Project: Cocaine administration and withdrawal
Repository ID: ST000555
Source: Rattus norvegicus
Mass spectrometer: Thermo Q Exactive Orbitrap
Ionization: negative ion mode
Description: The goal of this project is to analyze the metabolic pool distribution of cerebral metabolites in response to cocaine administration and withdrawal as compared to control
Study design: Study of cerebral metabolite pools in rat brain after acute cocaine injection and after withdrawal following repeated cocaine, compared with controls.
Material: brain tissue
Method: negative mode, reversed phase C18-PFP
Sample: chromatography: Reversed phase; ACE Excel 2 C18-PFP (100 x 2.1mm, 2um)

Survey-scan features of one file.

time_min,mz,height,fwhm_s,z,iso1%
2.20,317.2,5.4e3,2,-,-
2.20,303.2,5.4e3,6,-,-
2.21,518.2,2.6e4,2,-,-
2.21,301.0,1.4e4,2,-,-
2.21,172.2,1.4e4,2,-,-
2.21,653.3,9.1e3,4,-,-
2.21,426.3,7.1e3,2,-,-
2.21,298.2,6.8e3,3,-,-
2.21,281.2,6.8e3,3,-,-
2.21,481.2,6.7e3,3,-,-
2.21,855.2,5.8e3,10,-,-
2.21,868.2,5.6e3,3,-,-
2.21,420.2,3.4e4,3,1,25
2.21,330.1,2.7e4,2,1,21
2.21,458.1,2.4e4,2,1,24
2.21,463.9,1.8e4,1,-,-
2.21,552.2,1.8e4,4,1,46
2.21,444.3,1.6e4,3,-,-
2.21,258.1,1.5e4,2,-,-
2.21,860.2,1.5e4,3,1,75
2.21,655.2,1.2e4,3,-,-
2.21,328.2,9.6e3,2,-,-
2.21,601.1,9.0e3,6,-,-
2.21,652.2,8.9e3,1,-,-
2.21,538.3,8.3e3,5,1,37
2.21,671.1,7.9e3,5,-,-
2.21,927.4,7.6e3,3,-,-
2.21,779.2,6.6e3,5,-,-
2.21,690.2,6.6e3,3,-,-
2.21,602.1,6.3e3,2,-,-
2.21,446.1,6.1e3,3,-,-
2.21,485.2,6.0e3,4,-,-
2.21,581.3,5.8e3,2,-,-
2.21,580.2,5.6e3,4,-,-
2.21,524.0,5.4e3,2,-,-
2.21,483.2,5.4e3,2,-,-
2.22,276.2,1.4e4,2,1,24
2.22,265.1,5.8e3,4,-,-
2.22,971.1,5.5e3,1,-,-
2.23,297.0,3.3e4,2,-,-
2.23,288.1,1.7e4,2,1,19
2.23,520.3,6.4e3,6,-,-
2.24,654.0,1.4e4,2,-,-
2.24,712.9,1.5e4,3,-,-
2.25,416.2,3.6e4,2,-,-
2.25,378.1,7.9e3,2,-,-
2.25,217.1,5.5e3,3,-,-
2.25,584.1,5.5e3,6,-,-
2.25,720.2,5.4e3,3,-,-
2.26,227.1,8.1e3,2,1,27
2.27,358.1,1.3e4,2,-,-
2.27,122.0,1.3e4,2,-,-
2.27,367.2,1.2e4,2,-,-
2.27,373.1,1.1e4,2,-,-
2.27,380.2,6.8e3,2,-,-
2.28,455.1,1.9e4,2,1,26
2.28,608.1,1.2e4,2,1,38
2.28,271.2,9.8e3,2,-,-
2.28,607.3,5.8e3,3,-,-
2.28,282.2,1.6e4,2,-,-
2.28,326.2,9.7e3,2,-,-
2.28,521.2,8.2e3,2,1,52
2.28,411.2,6.5e3,2,-,-
2.28,352.2,6.5e3,2,1,30
2.28,641.2,5.6e3,3,-,-
2.29,172.1,2.8e4,2,1,13
2.29,784.2,2.3e4,1,1,30
2.29,192.1,1.7e4,2,-,-
2.29,191.4,7.0e3,3,-,-
2.30,450.2,1.5e4,4,1,34
2.30,806.1,1.2e4,2,1,81
2.30,862.5,8.2e3,4,-,-
2.30,863.0,8.1e3,3,-,-
2.31,384.2,1.1e4,2,1,31
2.31,932.1,8.1e3,3,-,-
2.31,398.2,5.5e3,5,-,-
2.31,815.6,9.8e3,3,1,55
2.31,817.8,8.0e3,3,1,58
2.31,831.0,6.8e3,2,1,54
2.31,389.2,6.7e3,2,-,-
2.31,820.2,6.4e3,4,-,-
2.31,329.2,6.0e3,4,-,-
2.32,853.3,8.9e3,3,-,-
2.32,388.5,8.0e3,3,-,-
2.33,416.0,1.2e4,2,-,-
2.33,417.2,1.2e4,2,-,-
2.33,287.0,9.5e3,4,-,-
2.33,149.0,6.2e3,5,-,-
2.33,550.3,6.1e3,3,-,-
2.33,506.3,5.7e3,3,-,-
2.34,298.9,1.2e4,2,1,23
2.35,358.1,1.1e4,2,-,-
2.35,233.1,1.0e4,2,-,-
2.35,244.1,8.4e3,4,-,-
2.35,616.9,5.7e3,1,-,-
2.35,258.1,3.7e4,2,1,18
2.35,265.2,6.0e3,2,-,-
2.37,393.2,1.1e4,2,-,-
2.37,221.2,9.6e3,2,-,-
2.37,729.2,5.7e3,9,-,-
2.38,801.6,1.3e4,4,-,-
2.38,122.1,3.6e4,2,-,-
2.38,248.0,3.1e4,2,1,15
2.38,326.1,1.6e4,3,-,-
2.38,204.1,1.2e4,1,-,-
2.38,468.1,9.1e3,2,-,-
2.38,802.1,6.8e3,4,-,-
2.38,308.1,5.7e3,2,-,-
2.38,272.1,5.6e3,2,-,-
2.39,330.2,1.1e4,2,-,-
2.39,310.2,9.1e3,2,-,-
2.39,327.1,7.3e3,3,-,-
2.39,492.3,6.7e3,2,-,-
2.39,765.3,6.5e3,3,1,78
2.39,958.2,6.3e3,7,-,-
2.40,383.2,1.5e4,2,1,23
2.40,325.2,1.2e4,2,-,-
2.40,484.1,6.3e3,3,-,-
2.41,444.1,3.6e4,2,1,32
2.41,466.2,1.0e4,2,1,45
2.41,178.1,6.1e3,2,-,-
2.41,465.3,5.5e3,3,-,-
2.42,458.1,1.1e4,2,1,40
2.42,851.8,9.8e3,3,-,-
2.42,850.8,7.7e3,4,-,-
2.42,413.2,6.6e3,4,-,-
2.42,572.2,5.4e3,3,-,-
2.43,370.2,1.1e4,2,1,39
2.43,463.2,6.7e3,2,1,42
2.43,397.3,6.1e3,4,1,24
2.44,260.1,2.7e4,1,-,-
2.44,322.1,2.4e4,2,1,20
2.44,920.3,9.4e3,3,-,-
2.44,793.2,6.0e3,2,-,-
2.45,580.1,1.2e4,2,1,38
2.45,314.1,9.0e3,2,-,-
2.45,327.1,6.4e3,2,-,-
2.45,288.1,5.8e3,3,1,31
2.45,315.2,5.7e3,3,-,-
2.46,165.0,1.0e4,3,-,-
2.46,279.2,6.5e3,3,-,-
2.46,523.0,2.5e4,2,1,36
2.46,283.2,8.4e3,4,-,-
2.46,545.3,7.6e3,2,1,43
2.46,493.1,6.1e3,4,1,50
2.46,486.1,5.7e3,5,-,-
2.47,275.2,2.1e4,2,-,-
2.47,457.2,6.3e3,4,-,-
2.47,549.2,6.0e3,3,-,-
2.47,468.1,5.6e3,2,-,-
2.48,446.2,1.3e4,2,1,41
2.49,222.1,3.3e4,2,1,16
2.49,227.2,1.1e4,2,-,-
2.49,915.1,7.7e3,3,-,-
2.49,916.0,7.5e3,4,-,-
2.49,417.4,8.8e3,2,1,31
2.49,657.2,7.1e3,2,-,-
2.49,658.1,6.9e3,4,1,42
2.49,297.1,6.8e3,2,-,-
2.49,351.1,6.1e3,3,-,-
2.51,913.2,8.9e3,3,1,39
2.51,895.5,7.6e3,2,1,71
2.52,884.4,1.4e4,3,-,-
2.52,912.6,6.7e3,3,-,-
2.53,450.2,2.0e4,2,-,-
2.53,245.1,2.0e4,2,-,-
2.53,954.2,1.7e4,2,1,78
2.53,965.2,6.3e3,4,-,-
2.53,864.4,5.6e3,3,-,-
2.53,405.1,1.1e4,2,-,-
2.53,822.5,7.6e3,2,1,41
2.53,284.2,5.5e3,3,-,-
2.55,126.1,1.5e4,2,-,-
2.55,221.1,1.4e4,2,-,-
2.55,549.3,6.5e3,2,-,-
2.57,144.1,2.1e4,2,-,-
2.57,214.2,1.7e4,2,-,-
2.57,915.3,6.2e3,4,-,-
2.57,427.2,5.9e3,5,-,-
2.58,389.2,1.2e4,2,-,-
2.58,478.2,6.5e3,5,-,-
2.59,215.1,2.1e4,2,-,-
2.59,259.1,9.6e3,2,1,21
2.59,173.2,6.7e3,2,-,-
2.59,372.2,6.6e3,5,-,-
2.59,657.0,5.9e3,5,1,57
2.59,674.2,5.5e3,3,1,47
2.60,115.1,1.1e4,3,-,-
2.60,302.1,1.1e4,2,1,25
2.60,265.2,9.7e3,2,-,-
2.60,841.9,8.6e3,3,-,-
2.60,373.2,6.5e3,3,-,-
2.61,576.2,1.2e4,5,-,-
2.61,454.0,7.7e3,5,-,-
2.61,436.2,1.8e4,3,1,26
2.61,829.0,1.7e4,2,1,50
2.61,851.1,1.1e4,4,1,72
2.61,511.9,7.8e3,3,1,47
2.61,873.3,5.5e3,3,1,79
2.63,751.0,2.4e4,2,-,-
